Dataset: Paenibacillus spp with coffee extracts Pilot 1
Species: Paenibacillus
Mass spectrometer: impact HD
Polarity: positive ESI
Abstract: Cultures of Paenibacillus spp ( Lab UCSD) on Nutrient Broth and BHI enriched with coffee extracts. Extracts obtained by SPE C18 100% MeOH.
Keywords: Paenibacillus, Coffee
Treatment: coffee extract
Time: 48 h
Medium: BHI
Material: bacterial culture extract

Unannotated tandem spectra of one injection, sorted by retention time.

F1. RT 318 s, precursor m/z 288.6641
TALL, > 33 %: 223.136 178.110 110.038 | MEDIUM, 8–33 %: 251.131 116.039 86.060 70.025 | SHORT, ≤ 8 %: 224.139 206.107 179.112

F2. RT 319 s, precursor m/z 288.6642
TALL, > 33 %: 223.135 178.110 110.038 | MEDIUM, 8–33 %: 251.132 206.107 116.038 111.042 86.059 70.025 | SHORT, ≤ 8 %: 224.138

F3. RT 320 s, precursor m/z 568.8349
TALL, > 33 %: 230.094 | MEDIUM, 8–33 %: 469.243 468.241 339.195 231.078 226.099 213.068 129.072 70.026 | SHORT, ≤ 8 %: 183.123

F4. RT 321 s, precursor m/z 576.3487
TALL, > 33 %: 251.133 223.135 211.123 183.125 110.038 | MEDIUM, 8–33 %: 326.195 224.138 212.127 178.110 116.039

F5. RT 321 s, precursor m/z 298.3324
TALL, > 33 %: 298.333 | MEDIUM, 8–33 %: 186.198 158.164 | SHORT, ≤ 8 %: 187.200 159.166 156.149 117.038 110.037

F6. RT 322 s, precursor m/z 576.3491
TALL, > 33 %: 251.133 223.135 211.123 183.125 110.038 | MEDIUM, 8–33 %: 326.194 229.134 224.140 206.107 178.110

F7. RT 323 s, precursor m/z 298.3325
TALL, > 33 %: 298.332 | MEDIUM, 8–33 %: 186.198 158.163 110.038 | SHORT, ≤ 8 %: 187.201 159.167 120.050 95.049 70.024

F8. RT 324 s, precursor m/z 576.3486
TALL, > 33 %: 251.132 223.135 211.123 183.125 110.038 | MEDIUM, 8–33 %: 326.194 224.140 184.129 178.109 116.038

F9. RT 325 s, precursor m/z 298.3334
TALL, > 33 %: 298.333 | MEDIUM, 8–33 %: 187.202 186.199 158.162 | SHORT, ≤ 8 %: 167.054 110.041 95.049

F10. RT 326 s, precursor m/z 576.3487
TALL, > 33 %: 251.133 223.136 211.123 183.125 110.038 | MEDIUM, 8–33 %: 326.196 229.136 224.137 178.110 116.039

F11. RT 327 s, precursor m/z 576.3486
TALL, > 33 %: 251.132 223.135 211.123 183.125 110.038 | MEDIUM, 8–33 %: 326.194 229.135 224.138 178.110 116.038

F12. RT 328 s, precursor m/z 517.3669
TALL, > 33 %: 517.367 | SHORT, ≤ 8 %: 444.375 136.046 123.088 120.047 116.040 84.044

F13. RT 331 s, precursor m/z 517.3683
TALL, > 33 %: 517.369 | SHORT, ≤ 8 %: 288.144 266.272 123.085 120.050 104.958 84.007 70.025

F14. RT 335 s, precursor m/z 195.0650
TALL, > 33 %: 138.037 110.038 | MEDIUM, 8–33 %: 195.065 123.011 83.023 | SHORT, ≤ 8 %: 154.047 139.039 109.006 98.024 70.026

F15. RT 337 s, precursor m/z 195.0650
TALL, > 33 %: 138.037 110.038 | MEDIUM, 8–33 %: 195.066 123.011 | SHORT, ≤ 8 %: 154.045 139.039 109.005 98.025 83.023 69.005

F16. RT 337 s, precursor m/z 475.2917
TALL, > 33 %: 363.162 307.096 251.029 | MEDIUM, 8–33 %: 364.163 308.102 252.032 | SHORT, ≤ 8 %: 229.134 172.953 147.090 104.957

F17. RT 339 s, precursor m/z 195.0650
TALL, > 33 %: 195.064 138.037 110.038 | MEDIUM, 8–33 %: 123.012 83.023 | SHORT, ≤ 8 %: 154.047 139.040 109.006 98.024 70.025

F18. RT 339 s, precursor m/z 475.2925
TALL, > 33 %: 363.162 307.096 251.029 | MEDIUM, 8–33 %: 364.164 308.098 252.033 | SHORT, ≤ 8 %: 419.227 309.103 269.042 147.089

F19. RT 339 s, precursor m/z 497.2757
TALL, > 33 %: 497.275 | MEDIUM, 8–33 %: 442.211 441.209 | SHORT, ≤ 8 %: 443.214 329.192 280.285 224.220 84.044

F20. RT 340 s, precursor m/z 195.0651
TALL, > 33 %: 138.037 | MEDIUM, 8–33 %: 195.065 123.012 110.038 | SHORT, ≤ 8 %: 154.046 139.039 124.080 109.007 98.025 83.024

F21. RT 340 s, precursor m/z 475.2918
TALL, > 33 %: 363.161 307.096 251.029 | MEDIUM, 8–33 %: 364.166 308.100 252.033 | SHORT, ≤ 8 %: 419.230 147.088

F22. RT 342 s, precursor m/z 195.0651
TALL, > 33 %: 138.037 | MEDIUM, 8–33 %: 195.065 123.012 110.039 | SHORT, ≤ 8 %: 154.047 139.041 109.007 98.025 83.023 70.026

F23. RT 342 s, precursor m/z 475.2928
TALL, > 33 %: 363.161 307.096 251.028 | MEDIUM, 8–33 %: 364.163 308.097 252.032 | SHORT, ≤ 8 %: 325.104 269.040 229.132 104.960

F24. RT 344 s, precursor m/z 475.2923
TALL, > 33 %: 363.162 307.096 251.029 | MEDIUM, 8–33 %: 364.164 308.099 252.034 | SHORT, ≤ 8 %: 309.098 229.134 186.972 86.058

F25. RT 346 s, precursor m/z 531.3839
TALL, > 33 %: 531.383 | MEDIUM, 8–33 %: 363.162 307.096 | SHORT, ≤ 8 %: 458.386 251.030 229.134 214.944 129.072 127.055 123.087

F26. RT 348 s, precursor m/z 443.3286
TALL, > 33 %: 443.328 | MEDIUM, 8–33 %: 217.064 129.071 110.039 70.024 | SHORT, ≤ 8 %: 340.313 244.111 229.141 158.937 116.038

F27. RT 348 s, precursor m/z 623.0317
TALL, > 33 %: 623.031 558.014 540.003 477.984 | MEDIUM, 8–33 %: 475.988 455.982 415.965 413.969 393.962 351.950

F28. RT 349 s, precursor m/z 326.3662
TALL, > 33 %: 326.366 | MEDIUM, 8–33 %: 186.198 | SHORT, ≤ 8 %: 238.090 208.075 187.202 184.184 176.038

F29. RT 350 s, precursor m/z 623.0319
TALL, > 33 %: 623.031 540.004 477.984 | MEDIUM, 8–33 %: 558.015 475.990 455.983 415.965 413.970 393.961 331.943

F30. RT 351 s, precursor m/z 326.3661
TALL, > 33 %: 326.366 186.198 | SHORT, ≤ 8 %: 187.202 184.863 184.185 132.052

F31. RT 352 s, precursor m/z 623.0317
TALL, > 33 %: 623.032 540.004 477.985 | MEDIUM, 8–33 %: 558.015 475.988 455.982 415.964 413.969 393.962 331.942

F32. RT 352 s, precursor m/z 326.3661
TALL, > 33 %: 326.365 186.198 | SHORT, ≤ 8 %: 268.104 238.089 187.202 184.183 147.047

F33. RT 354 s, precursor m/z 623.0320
TALL, > 33 %: 623.032 558.014 540.004 477.984 | MEDIUM, 8–33 %: 475.988 455.981 415.966 413.970 393.962 331.943

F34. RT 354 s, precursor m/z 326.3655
TALL, > 33 %: 326.366 | MEDIUM, 8–33 %: 186.198 | SHORT, ≤ 8 %: 227.079 187.202 72.042

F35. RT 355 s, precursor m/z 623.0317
TALL, > 33 %: 623.032 558.015 540.003 477.986 | MEDIUM, 8–33 %: 475.988 455.981 415.965 413.971 393.962 331.941

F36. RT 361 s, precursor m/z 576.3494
TALL, > 33 %: 251.133 223.136 211.122 183.126 178.110 110.038 | MEDIUM, 8–33 %: 326.193 229.132 212.125 116.038

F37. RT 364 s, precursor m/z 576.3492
TALL, > 33 %: 251.133 223.136 211.124 183.125 110.039 | MEDIUM, 8–33 %: 326.194 229.136 224.140 178.111 116.040

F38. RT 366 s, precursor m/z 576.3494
TALL, > 33 %: 251.133 223.135 211.122 183.126 110.038 | MEDIUM, 8–33 %: 326.193 252.135 229.135 178.109 116.038

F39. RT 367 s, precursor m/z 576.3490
TALL, > 33 %: 251.133 223.135 211.122 183.125 110.038 | MEDIUM, 8–33 %: 326.196 252.136 224.139 178.108 138.038

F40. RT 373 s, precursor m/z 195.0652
TALL, > 33 %: 138.037 | MEDIUM, 8–33 %: 195.064 123.012 110.038 83.023 | SHORT, ≤ 8 %: 154.045 139.042 109.006 98.024 81.007

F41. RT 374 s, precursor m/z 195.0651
TALL, > 33 %: 138.037 | MEDIUM, 8–33 %: 195.063 123.012 110.038 98.025 | SHORT, ≤ 8 %: 154.044 139.040 111.024 83.022 72.040

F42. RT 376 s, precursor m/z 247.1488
TALL, > 33 %: 124.056 | MEDIUM, 8–33 %: 165.089 148.058 120.049 107.026 | SHORT, ≤ 8 %: 154.048 149.063 125.058 83.024 65.995

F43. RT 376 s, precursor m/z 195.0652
TALL, > 33 %: 138.037 | MEDIUM, 8–33 %: 195.066 123.012 110.039 | SHORT, ≤ 8 %: 154.049 139.040 109.006 98.024 83.023 70.026

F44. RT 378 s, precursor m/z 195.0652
TALL, > 33 %: 138.037 | MEDIUM, 8–33 %: 195.065 123.011 110.039 109.006 | SHORT, ≤ 8 %: 154.048 139.039 98.024 97.005 83.022

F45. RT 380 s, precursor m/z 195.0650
TALL, > 33 %: 138.037 | MEDIUM, 8–33 %: 195.064 123.011 110.039 | SHORT, ≤ 8 %: 154.048 139.039 109.006 83.022 70.025 69.004

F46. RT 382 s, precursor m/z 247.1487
TALL, > 33 %: 148.059 124.057 | MEDIUM, 8–33 %: 125.057 120.050 107.028 | SHORT, ≤ 8 %: 189.091 165.087 154.047 83.023

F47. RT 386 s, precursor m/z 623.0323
TALL, > 33 %: 623.031 540.005 477.986 | MEDIUM, 8–33 %: 558.015 541.005 475.990 455.980 415.966 413.970 393.963

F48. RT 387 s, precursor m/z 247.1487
TALL, > 33 %: 124.056 | MEDIUM, 8–33 %: 148.058 107.028 | SHORT, ≤ 8 %: 125.060 120.047 83.021 70.025

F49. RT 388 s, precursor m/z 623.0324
TALL, > 33 %: 623.032 540.004 477.986 | MEDIUM, 8–33 %: 558.014 475.990 455.983 415.965 413.968 393.962 331.943

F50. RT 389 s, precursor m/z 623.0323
TALL, > 33 %: 623.032 558.015 540.003 477.985 | MEDIUM, 8–33 %: 475.989 455.982 415.965 413.971 393.963 331.944

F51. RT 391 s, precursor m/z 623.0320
TALL, > 33 %: 623.032 558.014 540.003 477.982 | MEDIUM, 8–33 %: 475.989 455.982 413.970 393.962 331.940 289.929

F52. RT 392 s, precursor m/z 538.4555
TALL, > 33 %: 425.364 336.351 280.284 | MEDIUM, 8–33 %: 538.454 426.370 393.373 379.359 337.354 282.264 268.287

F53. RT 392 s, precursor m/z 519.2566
TALL, > 33 %: 519.257 | MEDIUM, 8–33 %: 517.328 123.086 | SHORT, ≤ 8 %: 517.475 446.389 444.374 214.950 184.867 124.088 104.958

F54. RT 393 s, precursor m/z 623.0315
TALL, > 33 %: 623.032 558.015 540.003 477.984 | MEDIUM, 8–33 %: 475.989 455.982 415.967 413.970 393.962 331.942

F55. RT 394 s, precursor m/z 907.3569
TALL, > 33 %: 907.357 | SHORT, ≤ 8 %: 515.191

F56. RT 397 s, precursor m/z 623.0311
TALL, > 33 %: 623.031 620.911 620.410 558.015 540.004 477.983 | MEDIUM, 8–33 %: 621.415 475.988 455.983 393.961

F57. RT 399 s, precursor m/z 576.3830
TALL, > 33 %: 576.383 | SHORT, ≤ 8 %: 574.452 326.196 251.133 223.136 212.128 211.124 186.970 183.126 104.956

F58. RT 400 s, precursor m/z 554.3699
TALL, > 33 %: 554.368 | SHORT, ≤ 8 %: 552.637 551.633 393.378 326.194 283.131 245.095 214.946 184.864 104.958

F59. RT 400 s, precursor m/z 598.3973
TALL, > 33 %: 598.396 | MEDIUM, 8–33 %: 519.258 | SHORT, ≤ 8 %: 596.589 554.874 554.368 520.257 254.965 228.965 214.947 177.089

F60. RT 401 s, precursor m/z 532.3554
TALL, > 33 %: 532.355 | SHORT, ≤ 8 %: 495.299 458.396 392.338 377.179 229.136 184.864 176.041 158.939 155.054
